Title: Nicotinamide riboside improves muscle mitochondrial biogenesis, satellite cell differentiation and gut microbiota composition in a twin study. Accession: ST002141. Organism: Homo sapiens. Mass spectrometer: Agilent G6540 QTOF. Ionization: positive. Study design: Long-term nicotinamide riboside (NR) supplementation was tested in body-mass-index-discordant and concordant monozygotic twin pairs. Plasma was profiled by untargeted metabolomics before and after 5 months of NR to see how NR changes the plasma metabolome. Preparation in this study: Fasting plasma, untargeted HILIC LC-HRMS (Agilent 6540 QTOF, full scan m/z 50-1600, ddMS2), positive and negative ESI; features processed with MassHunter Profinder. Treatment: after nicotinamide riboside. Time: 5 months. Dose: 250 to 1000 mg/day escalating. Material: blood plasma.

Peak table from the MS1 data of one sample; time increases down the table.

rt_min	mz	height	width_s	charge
1.59	266.112	6.4e2	4	-
1.59	299.139	4.0e2	6	-
1.59	111.054	3.8e2	3	-
1.60	365.346	4.6e2	10	-
1.60	153.066	4.3e2	18	-
1.60	162.128	4.0e2	10	-
1.60	356.192	3.8e2	3	-
1.61	672.520	4.2e2	7	-
1.62	148.112	4.8e2	5	-
1.62	354.336	4.1e2	4	-
1.63	466.293	1.4e3	3	-
1.63	497.422	9.7e2	4	-
1.63	540.364	6.3e2	5	-
1.63	59.072	4.6e2	8	-
1.63	257.156	4.1e2	5	-
1.63	251.154	4.0e2	9	-
1.63	732.549	4.0e2	34	-
1.64	142.096	5.8e2	18	-
1.64	58.064	4.9e2	3	-
1.65	585.226	5.6e2	6	-
1.65	147.982	5.6e2	9	-
1.66	243.136	9.5e2	27	-
1.66	453.396	9.4e2	7	-
1.66	196.098	7.1e2	3	-
1.66	428.381	5.3e2	10	-
1.66	167.154	5.1e2	4	-
1.66	213.141	4.7e2	12	-
1.67	702.537	5.7e2	7	-
1.67	386.125	3.9e2	4	-
1.68	173.165	1.2e3	4	-
1.68	111.091	4.3e2	23	-
1.68	396.358	4.1e2	7	-
1.69	488.310	6.6e2	4	-
1.69	312.157	6.1e2	23	-
1.69	156.114	6.0e2	13	-
1.69	364.304	4.0e2	14	-
1.70	143.117	2.0e3	6	-
1.70	428.337	9.2e2	99	-
1.70	777.695	8.7e2	3	-
1.70	139.050	6.7e2	10	-
1.70	214.181	4.9e2	5	-
1.71	339.345	1.7e3	56	-
1.71	109.076	6.3e2	4	-
1.71	382.380	5.3e2	3	-
1.71	672.525	5.2e2	9	-
1.71	408.332	3.9e2	18	-
1.72	464.313	1.2e3	4	-
1.72	565.563	7.7e2	5	-
1.72	245.151	7.0e2	4	-
1.72	302.197	6.9e2	3	-
1.72	132.066	4.1e2	3	-
1.73	243.185	1.1e3	2	-
1.73	336.319	9.7e2	3	-
1.73	440.278	9.1e2	3	-
1.73	173.079	5.5e2	6	-
1.73	154.072	4.8e2	6	-
1.73	256.262	3.7e2	7	-
1.74	528.303	1.0e3	5	-
1.74	168.123	9.0e2	11	-
1.74	548.271	7.8e2	4	-
1.74	195.148	6.4e2	35	-
1.74	300.206	6.1e2	7	-
1.74	130.097	5.4e2	6	-
1.74	251.183	3.9e2	9	-
1.74	485.360	3.9e2	3	-
1.74	224.176	3.7e2	7	-
1.75	524.273	1.1e3	4	-
1.75	378.323	8.7e2	4	-
1.75	319.285	4.4e2	7	-
1.75	131.161	4.3e2	5	-
1.75	349.294	3.7e2	2	-
1.76	534.313	8.0e2	5	-
1.76	220.119	6.8e2	3	-
1.76	585.480	4.3e2	8	-
1.76	346.131	4.1e2	16	-
1.76	245.195	3.8e2	6	-
1.77	309.298	6.3e2	23	-
1.77	283.143	6.2e2	6	-
1.77	127.086	3.7e2	10	-
1.78	337.143	8.8e2	46	-
1.78	409.370	8.5e2	8	-
1.78	257.224	5.1e2	9	-
1.78	150.127	4.8e2	12	-
1.79	482.325	1.7e3	7	1
1.79	504.307	1.2e3	5	-
1.79	460.280	8.4e2	3	-
1.79	372.273	4.9e2	13	-
1.80	311.315	1.1e3	13	-
1.80	454.371	5.5e2	5	-
1.80	167.154	3.9e2	5	-
1.80	572.461	3.9e2	3	-
1.81	336.314	9.4e2	12	-
1.81	337.316	4.6e2	9	-
1.82	537.535	1.2e3	62	-
1.82	364.143	6.6e2	6	-
1.82	280.239	5.7e2	8	-
1.82	299.140	5.1e2	7	-
1.82	290.283	4.3e2	6	-
1.82	515.412	4.1e2	6	-
1.82	354.340	4.0e2	10	-
1.83	134.118	1.1e3	3	-
1.83	127.123	5.2e2	4	-
1.83	251.153	4.9e2	13	-
1.83	359.120	4.8e2	4	-
1.83	59.060	4.0e2	26	-
1.84	226.083	1.5e3	4	-
1.84	239.149	9.5e2	27	-
1.84	242.222	7.7e2	15	-
1.84	557.447	5.5e2	9	-
1.84	531.219	4.0e2	4	-
1.85	784.582	6.6e2	21	-
1.85	237.233	5.1e2	19	-
1.85	703.560	4.3e2	2	-
1.85	300.200	4.1e2	8	-
1.85	186.076	3.8e2	4	-
1.86	226.183	8.8e2	5	-
1.86	180.087	8.3e2	2	-
1.86	145.134	7.9e2	2	-
1.86	708.496	5.8e2	19	-
1.86	398.375	5.0e2	7	-
1.86	257.221	5.0e2	12	-
1.86	272.234	3.7e2	18	-
1.87	500.275	1.8e3	4	1
1.87	282.280	7.0e2	29	-
1.87	243.133	7.0e2	14	-
1.87	391.287	5.2e2	6	-
1.87	193.143	4.9e2	8	-
1.87	337.274	4.7e2	7	-
1.88	260.070	9.6e2	4	-
1.88	469.393	7.8e2	42	-
1.88	565.568	7.4e2	13	-
1.88	195.186	6.7e2	2	-
1.88	155.117	5.1e2	12	-
1.88	162.126	4.2e2	7	-
1.88	453.391	4.1e2	4	-
1.89	538.351	8.8e2	7	-
1.89	229.200	7.0e2	2	-
1.89	702.541	5.9e2	16	-
1.89	288.230	5.6e2	8	-
1.89	181.071	5.4e2	5	-
1.89	498.399	4.9e2	10	-
1.90	199.082	1.5e3	5	-
1.90	100.050	9.2e2	3	-
1.90	358.093	6.8e2	28	-
1.90	150.127	5.5e2	21	-
1.90	181.170	4.7e2	23	-
1.90	265.116	4.3e2	5	-
1.90	173.129	3.7e2	5	-
1.90	562.348	3.7e2	4	-
1.91	227.174	1.4e3	29	-
1.91	476.276	1.1e3	4	-
1.91	122.054	9.0e2	12	-
1.91	312.326	8.9e2	19	-
1.91	226.180	6.6e2	4	-
1.92	143.155	1.1e3	4	-
1.92	541.367	4.9e2	3	-
1.92	365.345	4.9e2	23	-
1.92	785.590	4.0e2	7	-
1.93	626.302	1.7e3	4	1
1.93	266.223	7.4e2	8	-
1.93	688.520	6.0e2	13	-
1.93	810.596	5.2e2	9	-
1.93	585.476	4.5e2	20	-
1.93	300.198	3.7e2	4	-
1.94	530.323	1.3e3	2	-
1.94	90.935	6.7e2	11	-
1.94	675.676	5.0e2	16	-
1.95	313.153	1.2e3	4	-
1.95	262.252	6.8e2	5	-
1.95	551.208	6.6e2	2	-
1.95	213.144	5.9e2	5	-
1.95	557.443	5.5e2	4	-
1.95	372.275	4.6e2	10	-
1.95	153.101	4.1e2	14	-
1.96	313.157	8.2e2	7	-
1.96	299.139	6.7e2	5	-
1.96	570.256	6.7e2	5	-
1.96	229.197	6.3e2	4	-
1.96	364.308	5.2e2	6	-
1.96	508.340	5.1e2	3	-
1.96	166.122	4.1e2	4	-
1.96	552.305	3.9e2	4	-
1.97	112.039	9.3e2	6	-
1.97	679.512	5.2e2	6	-
1.97	136.051	4.6e2	18	-
1.97	571.256	4.5e2	4	-
1.97	172.133	4.1e2	10	-
1.97	703.570	4.1e2	12	-
1.97	340.354	3.9e2	4	-
1.97	256.118	3.9e2	4	-
1.97	629.502	3.7e2	7	-
1.98	564.247	1.1e3	4	1
1.98	1051.577	1.0e3	4	-
1.98	452.277	5.0e2	4	-
1.98	206.118	3.8e2	4	-
1.99	550.289	9.3e2	6	1
1.99	381.340	6.0e2	6	-
1.99	385.349	5.9e2	25	-
1.99	171.148	5.5e2	18	-
1.99	346.132	5.4e2	15	-
1.99	147.984	5.4e2	4	-
1.99	1049.561	5.3e2	4	-
1.99	141.102	4.6e2	18	-
1.99	290.286	4.5e2	7	-
1.99	227.211	4.5e2	9	-
1.99	111.056	4.1e2	10	-
2.00	1027.577	1.3e3	4	1
2.00	174.125	1.2e3	6	-
2.00	210.159	5.9e2	5	-
2.02	174.123	1.2e3	5	-
2.02	243.133	1.2e3	5	-
2.02	226.178	7.7e2	4	-
2.02	1025.556	5.8e2	3	-
2.02	289.293	5.5e2	26	-
2.02	528.439	4.6e2	12	-
2.02	352.323	4.4e2	7	-
2.03	540.248	1.4e3	4	-
2.03	1003.576	1.3e3	4	1
2.03	199.126	8.3e2	5	-
2.03	546.256	7.4e2	7	1
2.03	428.383	7.0e2	11	-
2.03	525.376	4.5e2	15	-
2.04	664.457	1.3e3	100	-
2.04	181.133	6.9e2	16	-
2.04	601.261	5.5e2	6	-
2.04	162.127	5.0e2	13	-
2.06	983.606	9.0e2	4	-
2.06	391.283	6.7e2	12	-
2.06	702.536	5.9e2	7	-
2.06	169.133	5.6e2	9	-
2.06	523.354	4.6e2	9	-
2.06	272.231	4.1e2	5	-
2.06	985.619	4.0e2	2	-
2.06	89.060	3.8e2	5	-
2.07	259.103	1.1e3	4	-
2.07	180.102	9.2e2	5	-
2.07	316.321	8.9e2	12	-
2.07	520.277	5.6e2	3	-
2.08	518.264	9.6e2	5	-
2.08	981.591	7.2e2	4	1
2.08	391.342	6.9e2	16	-
2.08	538.538	6.5e2	21	-
2.08	440.383	5.2e2	24	-
2.09	959.609	8.6e2	4	1
2.09	193.142	6.9e2	12	-
2.09	283.178	4.4e2	11	-
2.09	408.179	3.8e2	9	-
2.10	130.050	1.8e3	5	-
2.10	310.164	1.3e3	4	-
2.10	551.211	1.1e3	3	1
2.10	301.139	9.9e2	4	-
2.10	378.177	7.3e2	4	-
2.10	92.933	6.3e2	2	-
2.10	148.043	4.5e2	9	-
2.10	247.106	4.4e2	4	-
2.10	199.179	4.2e2	7	-
2.11	129.102	7.0e2	33	-
2.11	339.289	4.0e2	5	-
2.13	126.066	1.2e3	4	-
2.13	378.325	6.2e2	10	-
2.13	214.179	4.1e2	4	-
2.13	787.603	4.0e2	10	-
2.14	378.318	4.5e2	7	-
2.15	312.325	1.0e3	8	-
2.15	782.569	6.6e2	6	-
2.15	146.118	5.9e2	4	-
2.15	656.313	5.4e2	4	-
2.15	337.274	5.2e2	5	-
2.15	243.206	4.9e2	5	-
2.15	761.581	4.0e2	15	-
2.16	955.580	2.0e3	3	1
2.16	516.248	1.4e3	4	-
2.16	174.124	1.2e3	7	-
2.16	977.562	1.1e3	3	1
2.16	759.573	6.1e2	6	-
2.16	710.205	5.3e2	22	-
2.16	185.165	4.8e2	12	-
2.17	522.259	1.1e3	9	1
2.17	336.314	1.1e3	10	-
2.17	386.125	4.7e2	13	-
2.17	209.164	4.6e2	7	-
2.17	572.455	4.0e2	9	-
2.18	357.687	1.6e3	3	-
2.18	322.288	5.6e2	7	-
2.18	257.221	5.6e2	5	-
2.18	453.348	4.1e2	4	-
2.19	245.187	1.8e3	5	-
2.19	697.338	1.4e3	4	1
2.19	931.578	7.1e2	4	-
2.19	229.198	6.5e2	37	-
2.19	277.198	3.7e2	13	-
2.20	498.258	8.9e2	4	-
2.20	172.133	3.7e2	11	-
2.21	234.222	8.0e2	4	-
2.21	492.248	6.9e2	4	1
2.21	428.385	6.0e2	9	-
2.21	257.224	6.0e2	4	-
2.21	210.161	5.8e2	12	-
2.21	364.141	5.6e2	20	-
2.21	398.371	4.6e2	6	-
2.21	334.304	4.0e2	12	-
2.22	318.180	8.6e2	4	-
2.22	365.344	5.4e2	11	-
2.22	585.474	5.1e2	14	-
2.22	659.512	5.1e2	6	-
2.23	377.324	1.3e3	7	-
2.23	154.097	6.1e2	6	-
2.23	131.161	4.7e2	5	-
2.23	325.200	4.2e2	4	-
2.24	200.140	1.2e3	4	-
2.25	571.462	1.2e3	6	-
2.25	282.281	5.8e2	4	-
2.25	85.029	4.0e2	3	-
2.26	271.093	1.3e3	4	-
2.26	474.261	1.0e3	3	-
2.26	336.312	9.5e2	4	-
2.26	199.131	8.2e2	32	-
2.26	312.159	5.4e2	6	-
2.26	159.066	5.2e2	6	-
2.26	708.498	5.1e2	36	-
2.27	452.277	2.1e3	4	1
2.27	226.181	7.9e2	23	-
2.27	213.196	4.9e2	23	-
2.27	422.350	3.9e2	18	-
2.28	296.150	1.4e3	5	-
2.28	665.460	4.6e2	27	-
2.28	195.183	4.5e2	5	-
2.28	111.056	4.3e2	4	-
2.28	453.346	4.2e2	2	-
2.29	203.064	7.8e2	13	-
2.29	351.329	7.7e2	12	-
2.29	283.175	4.4e2	12	-
2.29	222.114	3.7e2	10	-
2.30	299.139	9.7e2	6	-
2.30	469.393	7.9e2	13	-
2.30	309.300	5.2e2	3	-
2.31	158.963	5.0e2	18	-
2.32	145.985	7.4e2	10	-
2.32	557.444	5.9e2	13	-
2.32	256.173	5.0e2	14	-
2.33	628.499	7.8e2	49	-
2.33	466.300	7.0e2	4	-
2.33	498.398	6.8e2	12	-
2.33	280.238	5.4e2	11	-
2.33	454.374	4.8e2	6	-
2.34	428.382	5.5e2	12	-
2.34	601.471	5.2e2	31	-
2.34	257.222	4.7e2	25	-
2.34	208.132	4.0e2	5	-
2.35	162.128	5.5e2	7	-
2.35	410.345	4.1e2	4	-
2.35	566.566	3.7e2	9	-
2.36	242.222	6.5e2	12	-
2.36	679.511	6.2e2	10	-
2.36	385.351	5.8e2	18	-
2.36	334.137	4.7e2	11	-
2.36	484.305	4.4e2	3	-
2.36	372.274	4.1e2	32	-
2.36	313.329	4.0e2	9	-
2.37	251.150	8.6e2	3	-
2.37	114.091	5.7e2	19	-
2.37	319.284	4.9e2	18	-
2.38	111.092	5.0e2	17	-
2.38	174.126	4.7e2	13	-
2.38	136.049	4.3e2	9	-
2.39	181.134	5.4e2	16	-
2.40	584.473	1.3e3	34	-
2.40	659.510	5.9e2	13	-
2.40	300.201	5.5e2	14	-
2.40	172.098	4.5e2	6	-
2.40	372.347	4.0e2	6	-
2.41	672.525	7.1e2	4	-
2.41	156.104	6.6e2	4	-
2.41	208.171	4.4e2	7	-
2.41	716.551	3.9e2	9	-
2.41	288.087	3.9e2	5	-
2.42	347.316	6.8e2	19	-
2.42	322.283	5.8e2	42	-
2.42	388.260	5.7e2	4	-
2.42	316.318	5.0e2	5	-
2.42	358.090	4.8e2	10	-
2.42	378.329	4.7e2	7	-
2.42	145.076	4.7e2	4	-
2.43	541.449	7.2e2	17	-
2.43	440.382	4.5e2	16	-
2.44	523.286	5.8e2	4	-
2.45	377.144	6.0e2	4	-
2.45	213.144	5.2e2	6	-
2.45	354.338	3.8e2	10	-
2.46	326.146	8.6e2	5	-
2.46	243.134	7.1e2	5	-
2.46	62.929	4.6e2	10	-
2.47	146.117	8.7e2	4	-
2.47	391.285	7.0e2	16	-
2.48	708.494	5.2e2	12	-
2.48	760.584	5.2e2	20	1
2.48	147.984	4.5e2	16	-
2.48	251.187	4.2e2	7	-
2.49	453.399	8.7e2	27	-
2.50	227.173	1.2e3	9	-
